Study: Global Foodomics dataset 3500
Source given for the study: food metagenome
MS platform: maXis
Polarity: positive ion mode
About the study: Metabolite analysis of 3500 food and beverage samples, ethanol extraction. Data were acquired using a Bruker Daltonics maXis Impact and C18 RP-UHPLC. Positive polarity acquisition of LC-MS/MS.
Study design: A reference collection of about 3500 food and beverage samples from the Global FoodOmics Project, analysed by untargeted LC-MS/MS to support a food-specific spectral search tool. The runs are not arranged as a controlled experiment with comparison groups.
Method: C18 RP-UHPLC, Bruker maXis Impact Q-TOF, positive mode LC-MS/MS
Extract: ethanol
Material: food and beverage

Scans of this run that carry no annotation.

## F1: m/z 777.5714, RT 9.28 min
(146.9803 17);(184.0712 74);(303.2269 21);(359.2598 32);(597.4927 26);(598.4997 17);(639.5056 56);(640.5002 33);(777.5696 999)

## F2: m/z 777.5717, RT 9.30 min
(184.0717 46);(303.2244 22);(359.2560 32);(598.4997 17);(639.5049 69);(777.5706 999)

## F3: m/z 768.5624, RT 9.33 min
(184.0715 14);(768.5606 999)

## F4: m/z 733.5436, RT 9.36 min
(203.0488 15);(573.4888 27);(733.5446 999)

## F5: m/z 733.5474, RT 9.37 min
(184.0743 20);(733.5439 999)

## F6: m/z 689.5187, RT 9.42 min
(685.9570 18);(689.5175 999)

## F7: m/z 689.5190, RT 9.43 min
(575.5080 16);(689.5176 999)

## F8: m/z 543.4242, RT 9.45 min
(203.0508 54);(477.2654 77);(543.4216 999)

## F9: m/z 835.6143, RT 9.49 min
(184.0743 43);(575.4985 24);(835.6147 999)

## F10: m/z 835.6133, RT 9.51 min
(184.0747 37);(203.0517 22);(575.4980 29);(835.6116 999)

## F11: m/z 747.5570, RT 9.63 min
(148.9966 109);(167.0020 16);(276.2762 17);(467.2558 28);(574.4912 14);(599.5146 24);(600.5028 29);(601.5147 26);(603.5383 18);(621.4819 92);(622.4943 54);(745.4807 27);(747.5627 999)

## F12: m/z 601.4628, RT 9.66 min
(95.0858 31);(599.5100 93);(601.4656 999)

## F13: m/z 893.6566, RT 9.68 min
(893.5177 30);(893.6565 999)

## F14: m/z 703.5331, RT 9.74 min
(203.0558 26);(263.2409 18);(575.5036 107);(576.5052 51);(703.5334 999)

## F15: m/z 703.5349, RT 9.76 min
(575.5034 124);(576.5073 39);(577.5211 17);(703.5334 999)

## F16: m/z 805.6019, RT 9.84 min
(184.0749 26);(805.6019 999)

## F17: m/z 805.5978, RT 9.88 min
(184.0719 47);(400.1929 23);(736.5373 71);(737.5347 27);(771.4736 24);(805.6019 999)

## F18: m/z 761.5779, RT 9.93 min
(184.0728 602);(185.0761 41);(313.2738 20);(573.4808 31);(575.5014 61);(576.5105 27);(758.5715 60);(759.5764 32);(761.5771 999)

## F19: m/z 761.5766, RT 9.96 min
(184.0729 641);(185.0784 32);(573.4929 58);(574.4843 27);(575.5021 80);(576.5146 23);(758.5732 58);(759.5760 44);(761.5745 999)

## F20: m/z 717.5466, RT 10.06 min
(81.0717 34);(148.9962 57);(184.0716 40);(306.2769 36);(573.4842 201);(574.4968 61);(575.5052 190);(576.5088 68);(595.4753 37);(714.4867 45);(717.5488 999)

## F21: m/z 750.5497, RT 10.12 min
(148.9970 12);(621.4913 10);(622.4880 6);(747.4921 14);(748.4945 6);(750.5497 999)

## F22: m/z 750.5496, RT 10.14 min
(148.9966 10);(747.4951 12);(748.5009 8);(750.5501 999)

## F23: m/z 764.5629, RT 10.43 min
(184.0735 24);(291.2310 90);(329.2475 7);(337.2741 12);(347.2562 50);(575.5016 24);(576.5074 16);(627.4983 185);(628.5012 49);(761.5623 9);(764.5657 999)

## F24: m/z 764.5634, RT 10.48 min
(165.1312 31);(184.0716 66);(263.2369 40);(291.2294 300);(337.2763 39);(347.2555 177);(348.2663 38);(575.4523 33);(575.5079 99);(576.4993 64);(577.5093 45);(627.4991 999);(628.5001 202);(764.5638 644)

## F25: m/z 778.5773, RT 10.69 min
(184.0732 8);(598.5202 6);(616.5275 6);(639.4973 9);(778.5806 999)

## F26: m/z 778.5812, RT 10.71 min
(184.0735 9);(776.5251 6);(778.5814 999)

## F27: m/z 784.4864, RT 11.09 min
(167.9808 74);(184.0724 25);(185.9892 58);(263.2389 40);(305.2449 226);(306.2516 85);(307.2813 32);(325.2102 69);(326.2130 20);(337.1636 19);(337.2737 27);(338.2705 18);(348.2946 18);(361.2760 106);(362.2763 36);(379.2869 35);(439.2241 117);(440.2264 26);(461.2000 21);(477.2581 36);(482.2610 20);(504.2494 86);(505.2536 26);(599.5034 253);(600.5125 88);(601.5117 40);(641.5144 539);(642.5189 283);(643.5197 46);(741.4395 22);(784.4861 999)

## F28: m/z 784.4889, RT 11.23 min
(123.1166 13);(167.9790 47);(179.1449 13);(184.0716 14);(185.9888 39);(263.2368 14);(305.2461 95);(306.2514 20);(325.2121 70);(326.2148 17);(337.2757 26);(338.2757 14);(350.2717 13);(361.2702 45);(362.2766 20);(379.2858 24);(439.2228 77);(440.2299 17);(461.2182 15);(477.2660 20);(504.2445 86);(505.2533 23);(597.4848 13);(599.4557 34);(599.5038 128);(600.5060 53);(641.5150 223);(642.5189 116);(643.5168 32);(741.4330 13);(784.4866 999)

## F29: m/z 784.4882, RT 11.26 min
(141.1619 19);(167.9777 81);(185.9894 34);(263.2336 16);(305.2497 55);(306.2510 24);(325.2087 74);(326.2141 22);(337.1683 21);(337.2815 18);(338.2827 17);(361.2730 74);(439.2230 75);(440.2323 14);(461.2165 23);(482.2646 28);(504.2410 88);(505.2426 20);(597.4905 26);(599.5037 108);(600.5106 53);(601.5166 15);(641.5142 192);(642.5188 86);(643.5210 29);(741.4422 26);(782.5323 14);(784.4873 999)

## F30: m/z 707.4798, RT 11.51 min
(337.2739 79);(495.2683 94);(551.3299 121);(552.3440 60);(607.3965 83);(639.4968 999);(640.5034 635);(641.5047 101);(663.4583 51);(707.4741 76)

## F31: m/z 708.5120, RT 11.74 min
(439.2033 95);(495.2657 607);(496.2685 177);(551.3289 877);(552.3326 351);(553.3391 50);(607.3906 999);(608.3947 449);(609.3978 84);(663.4545 992);(664.4565 476);(665.4620 87);(708.5103 32)

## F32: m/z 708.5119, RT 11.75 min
(439.2031 129);(440.2043 40);(495.2664 751);(496.2680 249);(497.2716 47);(551.3286 928);(552.3322 357);(553.3336 66);(607.3911 999);(608.3953 459);(609.3967 78);(663.4534 964);(664.4565 483);(665.4597 112);(708.5103 31)

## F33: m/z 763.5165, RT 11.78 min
(101.0703 999);(102.0735 45);(120.9654 161);(164.0078 458);(182.0190 35);(263.2346 30);(439.2230 65);(599.5029 178);(600.5069 78);(601.5071 32);(621.4855 349);(622.4882 139);(719.4623 265);(720.4669 88);(763.5093 206)

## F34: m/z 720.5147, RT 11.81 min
(148.9957 85);(439.2024 92);(440.2026 45);(495.2644 587);(496.2681 154);(551.3306 959);(552.3350 245);(574.5005 45);(575.4957 49);(597.4880 36);(607.3917 999);(608.3941 280);(609.3959 34);(663.4552 708);(664.4559 325);(685.4379 742)

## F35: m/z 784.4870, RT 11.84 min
(124.0865 105);(167.9798 30);(185.9884 42);(305.2495 32);(325.2130 56);(439.2188 70);(504.2457 88);(505.2577 26);(641.5204 47);(784.4890 999)

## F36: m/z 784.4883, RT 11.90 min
(167.9786 45);(185.9915 50);(305.2467 43);(325.2078 49);(439.2279 107);(440.2275 44);(504.2407 87);(599.5016 41);(615.4859 52);(641.5090 60);(642.5132 43);(784.4867 999)

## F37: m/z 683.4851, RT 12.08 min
(615.3691 52);(615.4966 999);(616.4966 385);(617.5026 92)
